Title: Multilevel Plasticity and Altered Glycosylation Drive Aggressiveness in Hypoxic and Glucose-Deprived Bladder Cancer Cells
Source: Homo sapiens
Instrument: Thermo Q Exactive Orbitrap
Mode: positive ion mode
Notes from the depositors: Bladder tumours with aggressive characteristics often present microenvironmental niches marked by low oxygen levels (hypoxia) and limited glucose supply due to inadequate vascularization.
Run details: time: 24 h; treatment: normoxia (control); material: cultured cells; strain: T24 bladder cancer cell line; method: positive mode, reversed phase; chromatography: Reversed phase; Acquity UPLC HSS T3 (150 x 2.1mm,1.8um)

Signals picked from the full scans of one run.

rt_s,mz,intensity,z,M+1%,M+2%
83,132.081,7.4e4,-,-,-
83,140.115,5.8e4,-,-,-
84,112.956,2.1e5,-,-,-
84,136.016,1.5e5,-,-,-
84,131.967,1.2e5,-,-,-
84,179.143,5.1e4,-,-,-
86,100.025,2.1e5,-,-,-
86,208.944,1.4e5,-,-,-
86,294.863,7.6e4,-,-,-
86,136.084,6.2e4,-,-,-
86,149.978,5.6e4,-,-,-
87,232.026,2.8e5,-,-,-
87,99.014,2.2e5,-,-,-
87,216.054,1.6e5,-,-,-
87,90.009,9.9e4,-,-,-
87,185.154,9.1e4,-,-,-
87,141.127,9.0e4,-,-,-
87,410.253,8.1e4,-,-,-
87,181.159,6.1e4,-,-,-
87,119.989,5.2e4,-,-,-
88,213.979,2.5e5,-,-,-
88,198.007,1.2e5,-,-,-
88,369.013,1.0e5,-,-,-
88,136.005,8.9e4,-,-,-
88,169.990,6.9e4,-,-,-
88,156.981,6.6e4,-,-,-
88,113.951,6.1e4,-,-,-
89,132.066,2.0e5,-,-,-
89,148.018,1.6e5,-,-,-
89,113.959,9.2e4,-,-,-
89,160.973,5.0e4,-,-,-
91,220.182,1.1e5,-,-,-
91,207.174,7.5e4,-,-,-
91,138.028,7.5e4,-,-,-
91,162.099,6.5e4,-,-,-
91,155.143,4.9e4,-,-,-
92,128.971,3.4e5,-,-,-
92,179.118,1.7e5,-,-,-
92,150.091,6.6e4,-,-,-
92,141.913,5.6e4,-,-,-
93,276.896,3.2e5,-,-,-
93,177.102,9.6e4,-,-,-
93,275.889,9.4e4,-,-,-
95,262.165,1.2e5,-,-,-
95,90.009,1.2e5,-,-,-
95,310.176,8.8e4,-,-,-
95,172.169,6.2e4,-,-,-
95,226.954,5.7e4,-,-,-
96,162.058,3.5e5,-,-,-
96,99.014,2.6e5,-,-,-
96,173.078,2.2e5,-,-,-
96,130.043,5.3e4,-,-,-
97,151.096,9.1e4,-,-,-
97,164.107,8.7e4,-,-,-
97,159.117,7.3e4,-,-,-
99,180.088,3.1e5,-,-,-
99,136.016,2.0e5,-,-,-
99,219.898,8.6e4,-,-,-
99,123.100,7.9e4,-,-,-
99,244.947,6.3e4,-,-,-
99,200.972,4.6e4,-,-,-
100,109.022,1.2e5,-,-,-
100,112.007,1.0e5,-,-,-
100,275.899,8.0e4,-,-,-
100,124.076,5.9e4,-,-,-
100,138.091,5.7e4,-,-,-
101,169.998,1.1e5,-,-,-
101,176.032,9.0e4,-,-,-
101,258.886,7.5e4,-,-,-
101,99.513,6.9e4,-,-,-
101,150.951,5.6e4,-,-,-
103,87.005,9.6e4,-,-,-
103,172.997,9.0e4,-,-,-
103,195.174,8.8e4,-,-,-
103,105.034,6.2e4,-,-,-
104,107.049,3.5e5,-,-,-
104,120.089,3.4e5,-,-,-
104,266.011,3.0e5,-,-,-
104,250.038,2.8e5,-,-,-
104,91.055,1.2e5,-,-,-
104,93.070,9.1e4,-,-,-
104,161.039,6.0e4,-,-,-
104,219.113,5.4e4,-,-,-
104,156.138,5.4e4,-,-,-
105,192.065,2.5e5,-,-,-
105,136.016,1.8e5,-,-,-
105,113.960,1.3e5,-,-,-
105,135.102,7.1e4,-,-,-
105,193.159,6.6e4,-,-,-
105,172.112,6.3e4,-,-,-
105,171.102,6.1e4,-,-,-
105,512.475,5.9e4,-,-,-
105,179.072,5.6e4,-,-,-
106,218.984,1.2e5,-,-,-
106,246.936,6.7e4,-,-,-
106,223.988,6.3e4,-,-,-
106,112.076,5.2e4,-,-,-
108,136.030,1.4e5,-,-,-
108,217.105,1.0e5,-,-,-
108,204.045,6.5e4,-,-,-
108,297.925,6.4e4,-,-,-
109,113.996,1.4e5,-,-,-
109,149.030,9.8e4,-,-,-
109,117.960,6.9e4,-,-,-
110,110.522,1.9e5,-,-,-
110,130.977,1.3e5,-,-,-
110,160.987,6.6e4,-,-,-
110,84.012,5.9e4,-,-,-
110,245.948,5.8e4,-,-,-
110,285.894,5.5e4,-,-,-
110,141.983,5.1e4,-,-,-
112,260.924,1.6e5,-,-,-
112,128.143,1.6e5,-,-,-
112,113.957,1.2e5,-,-,-
112,155.002,8.4e4,-,-,-
112,172.018,7.1e4,-,-,-
112,129.054,6.8e4,-,-,-
112,109.011,6.4e4,-,-,-
112,130.043,4.9e4,-,-,-
113,247.129,1.9e5,-,-,-
113,141.965,9.8e4,-,-,-
113,114.961,9.6e4,-,-,-
113,136.032,9.3e4,-,-,-
113,191.024,6.7e4,-,-,-
113,134.097,5.7e4,-,-,-
114,229.154,9.8e4,-,-,-
114,198.978,5.4e4,-,-,-
116,621.067,3.5e5,-,-,-
116,99.014,3.3e5,-,-,-
116,594.559,1.2e5,-,-,-
116,239.149,1.1e5,-,-,-
116,678.922,9.0e4,-,-,-
116,124.044,7.1e4,-,-,-
116,232.928,6.3e4,-,-,-
117,593.059,3.5e5,-,-,-
117,677.493,3.3e5,-,-,-
117,593.183,2.4e5,-,-,-
117,594.308,1.8e5,-,-,-
117,136.004,6.5e4,-,-,-
118,823.593,1.6e5,-,-,-
118,706.654,1.4e5,-,-,-
118,593.434,8.3e4,-,-,-
118,156.010,6.1e4,-,-,-
119,705.937,3.4e5,-,-,-
119,117.058,3.2e5,-,-,-
119,706.367,2.9e5,-,-,-
119,144.081,2.9e5,-,-,-
119,176.074,2.8e5,-,-,-
119,706.511,2.7e5,-,-,-
119,109.023,2.6e5,-,-,-
119,132.081,1.9e5,-,-,-
119,549.510,1.6e5,-,-,-
119,617.696,1.1e5,-,-,-
119,226.180,6.7e4,-,-,-
121,98.516,7.3e4,-,-,-
121,162.974,6.9e4,-,-,-
122,261.144,2.2e5,-,-,-
122,300.201,1.2e5,-,-,-
122,869.889,9.9e4,-,-,-
122,823.927,9.5e4,-,-,-
122,136.038,7.4e4,-,-,-
123,225.110,3.2e5,-,-,-
123,149.096,2.3e5,-,-,-
123,870.033,1.1e5,-,-,-
123,870.175,1.0e5,-,-,-
123,131.086,8.4e4,-,-,-
123,140.115,5.9e4,-,-,-
123,109.011,5.7e4,-,-,-
123,159.117,5.6e4,-,-,-
125,110.522,3.0e5,-,-,-
125,123.081,3.0e5,-,-,-
125,90.009,2.3e5,-,-,-
125,121.101,2.2e5,-,-,-
125,214.040,1.1e5,-,-,-
125,761.280,1.1e5,-,-,-
125,185.118,1.1e5,-,-,-
125,869.603,1.1e5,-,-,-
125,870.320,8.4e4,-,-,-
125,99.513,7.7e4,-,-,-
125,74.069,5.9e4,-,-,-
125,371.101,5.7e4,-,-,-
126,99.014,3.3e5,-,-,-
126,140.002,2.2e5,-,-,-
126,869.746,1.1e5,-,-,-
126,241.083,8.2e4,-,-,-
126,145.966,7.3e4,-,-,-
126,107.050,6.5e4,-,-,-
127,344.228,1.5e5,-,-,-
127,148.112,1.2e5,-,-,-
127,206.117,9.2e4,-,-,-
127,172.018,7.6e4,-,-,-
127,203.059,6.2e4,-,-,-
128,179.118,6.1e4,-,-,-
128,109.076,5.7e4,-,-,-
130,113.931,1.5e5,-,-,-
130,222.961,6.0e4,-,-,-
130,142.994,5.7e4,-,-,-
130,143.045,5.6e4,-,-,-
131,150.128,1.8e5,-,-,-
131,135.979,1.8e5,-,-,-
131,113.960,1.4e5,-,-,-
131,107.073,8.4e4,-,-,-
131,244.947,5.7e4,-,-,-
131,125.949,5.1e4,-,-,-
131,156.991,4.8e4,-,-,-
132,156.102,2.0e5,-,-,-
132,388.254,1.8e5,-,-,-
132,139.075,1.6e5,-,-,-
132,232.928,6.3e4,-,-,-
132,193.159,6.0e4,-,-,-
132,136.084,5.2e4,-,-,-
133,136.017,1.4e5,-,-,-
133,223.154,9.7e4,-,-,-
135,90.009,2.5e5,-,-,-
135,281.165,6.1e4,-,-,-
135,179.072,5.0e4,-,-,-
136,218.139,1.9e5,-,-,-
136,156.138,8.5e4,-,-,-
136,201.112,6.8e4,-,-,-
136,209.154,5.7e4,-,-,-
137,239.068,1.1e5,-,-,-
137,144.175,9.1e4,-,-,-
137,117.960,6.5e4,-,-,-
139,223.094,1.8e5,-,-,-
139,105.070,1.5e5,-,-,-
139,138.091,8.8e4,-,-,-
139,109.076,7.1e4,-,-,-
140,137.096,1.7e5,-,-,-
140,129.110,1.1e5,-,-,-
140,107.072,9.7e4,-,-,-
140,171.092,7.0e4,-,-,-
140,129.054,6.4e4,-,-,-
141,193.143,1.7e5,-,-,-
141,299.913,1.2e5,-,-,-
141,158.118,1.1e5,-,-,-
141,117.091,1.1e5,-,-,-
141,124.076,6.2e4,-,-,-
141,162.099,6.0e4,-,-,-
141,131.970,5.3e4,-,-,-
142,172.112,2.8e5,-,-,-
142,113.951,9.3e4,-,-,-
142,136.004,9.0e4,-,-,-
144,217.038,2.0e5,-,-,-
144,128.143,4.9e4,-,-,-
144,537.166,4.7e4,-,-,-
145,149.117,6.2e4,-,-,-
145,100.015,5.5e4,-,-,-
146,211.133,3.1e5,-,-,-
146,139.123,2.0e5,-,-,-
146,251.125,1.8e5,-,-,-
146,109.065,1.8e5,-,-,-
146,248.900,1.7e5,-,-,-
146,149.060,6.5e4,-,-,-
146,249.185,5.3e4,-,-,-
148,117.006,6.7e4,-,-,-
148,143.045,6.4e4,-,-,-
149,113.960,1.4e5,-,-,-
149,105.034,7.9e4,-,-,-
150,169.086,1.7e5,-,-,-
151,90.009,2.0e5,-,-,-
151,136.084,6.1e4,-,-,-
151,134.060,5.5e4,-,-,-
153,223.154,1.4e5,-,-,-
153,237.169,8.0e4,-,-,-
154,198.001,3.1e5,-,-,-
154,113.996,1.5e5,-,-,-
154,126.091,1.1e5,-,-,-
154,152.071,7.3e4,-,-,-
155,232.928,5.9e4,-,-,-
155,181.159,5.6e4,-,-,-
156,347.032,1.1e5,-,-,-
158,164.143,3.0e5,-,-,-
158,325.222,2.8e5,-,-,-
158,347.204,1.8e5,-,-,-
158,147.034,1.4e5,-,-,-
158,129.054,6.7e4,-,-,-
158,261.887,4.4e4,-,-,-
159,90.009,2.3e5,-,-,-
159,194.081,1.6e5,-,-,-
159,136.017,1.5e5,-,-,-
159,143.045,6.6e4,-,-,-
159,512.475,6.5e4,-,-,-
159,98.487,5.1e4,-,-,-
160,199.097,1.1e5,-,-,-
160,164.107,6.5e4,-,-,-
160,179.072,6.3e4,-,-,-
160,102.063,6.1e4,-,-,-
160,235.094,5.5e4,-,-,-
162,182.190,2.6e5,-,-,-
162,193.065,1.9e5,-,-,-
162,251.125,1.8e5,-,-,-
162,181.086,1.1e5,-,-,-
162,193.122,1.1e5,-,-,-
162,113.970,8.1e4,-,-,-
162,127.982,6.6e4,-,-,-
162,164.115,5.8e4,-,-,-
162,80.025,5.3e4,-,-,-
163,270.042,3.5e5,-,-,-
163,179.118,6.6e4,-,-,-
163,146.039,5.1e4,-,-,-
164,113.960,1.3e5,-,-,-
164,216.123,9.1e4,-,-,-
164,164.126,5.7e4,-,-,-
165,172.169,1.0e5,-,-,-
165,88.113,8.7e4,-,-,-
165,138.063,5.1e4,-,-,-
167,256.063,1.8e5,-,-,-
167,210.089,1.6e5,-,-,-
167,195.138,5.7e4,-,-,-
168,204.106,3.4e5,-,-,-
168,153.139,2.5e5,-,-,-
168,97.065,1.2e5,-,-,-
168,98.539,5.7e4,-,-,-
168,126.024,5.7e4,-,-,-
168,141.127,5.7e4,-,-,-
168,182.977,5.6e4,-,-,-
168,112.018,5.5e4,-,-,-
169,133.065,1.1e5,-,-,-
169,222.961,7.6e4,-,-,-
171,308.080,2.8e5,-,-,-
171,136.064,1.7e5,-,-,-
171,143.551,1.6e5,-,-,-
171,265.016,1.4e5,-,-,-
171,423.977,9.9e4,-,-,-
171,177.091,7.7e4,-,-,-
171,150.951,7.1e4,-,-,-
171,219.113,4.7e4,-,-,-
172,122.536,2.7e5,-,-,-
172,147.080,2.7e5,-,-,-
172,135.061,1.6e5,-,-,-
172,189.110,1.1e5,-,-,-
172,135.981,1.1e5,-,-,-
172,155.041,9.8e4,-,-,-
172,152.054,9.3e4,-,-,-
172,113.933,9.1e4,-,-,-
172,180.027,7.6e4,-,-,-
172,195.174,6.9e4,-,-,-
172,138.091,6.3e4,-,-,-
172,154.978,5.3e4,-,-,-
173,273.167,2.1e5,-,-,-
173,353.116,1.8e5,-,-,-
173,281.165,6.8e4,-,-,-
173,142.004,4.4e4,-,-,-
174,144.037,9.7e4,-,-,-
174,143.085,8.6e4,-,-,-
174,202.102,5.7e4,-,-,-
174,110.051,5.6e4,-,-,-
174,164.115,5.6e4,-,-,-
176,90.009,2.5e5,-,-,-
176,72.938,2.4e5,-,-,-
176,309.126,2.3e5,-,-,-
176,182.992,1.3e5,-,-,-
176,148.076,6.7e4,-,-,-
177,462.190,7.9e4,-,-,-
178,179.990,3.3e5,-,-,-
178,246.946,2.6e5,-,-,-
178,113.931,1.6e5,-,-,-
178,190.944,1.3e5,-,-,-
178,142.994,8.2e4,-,-,-
179,174.185,1.3e5,-,-,-
179,131.086,6.7e4,-,-,-
179,122.068,6.7e4,-,-,-
179,160.987,6.4e4,-,-,-
179,225.109,5.8e4,-,-,-
179,143.035,5.5e4,-,-,-
181,140.951,2.0e5,-,-,-
181,297.925,1.7e5,-,-,-
181,150.091,9.1e4,-,-,-
181,528.498,5.6e4,-,-,-
182,262.237,2.2e5,-,-,-
182,108.001,9.0e4,-,-,-
182,168.110,6.2e4,-,-,-
182,141.127,5.0e4,-,-,-
182,80.025,4.7e4,-,-,-
183,154.967,1.2e5,-,-,-
183,143.045,6.9e4,-,-,-
183,167.143,6.7e4,-,-,-
183,199.029,6.1e4,-,-,-
183,183.982,5.4e4,-,-,-
183,104.009,4.9e4,-,-,-
185,267.156,1.1e5,-,-,-
185,227.164,1.0e5,-,-,-
185,383.263,9.4e4,-,-,-
185,178.159,8.8e4,-,-,-
185,195.102,8.1e4,-,-,-
186,185.118,1.3e5,-,-,-
186,72.045,1.2e5,-,-,-
186,254.047,9.6e4,-,-,-
186,209.154,8.7e4,-,-,-
186,208.955,7.9e4,-,-,-
186,190.123,7.1e4,-,-,-
186,93.070,6.0e4,-,-,-
187,136.005,1.4e5,-,-,-
187,113.951,1.2e5,-,-,-
187,239.089,9.4e4,-,-,-
188,217.107,1.9e5,-,-,-
190,254.096,3.2e5,-,-,-
190,283.061,1.9e5,-,-,-
190,180.033,1.6e5,-,-,-
190,171.102,1.3e5,-,-,-
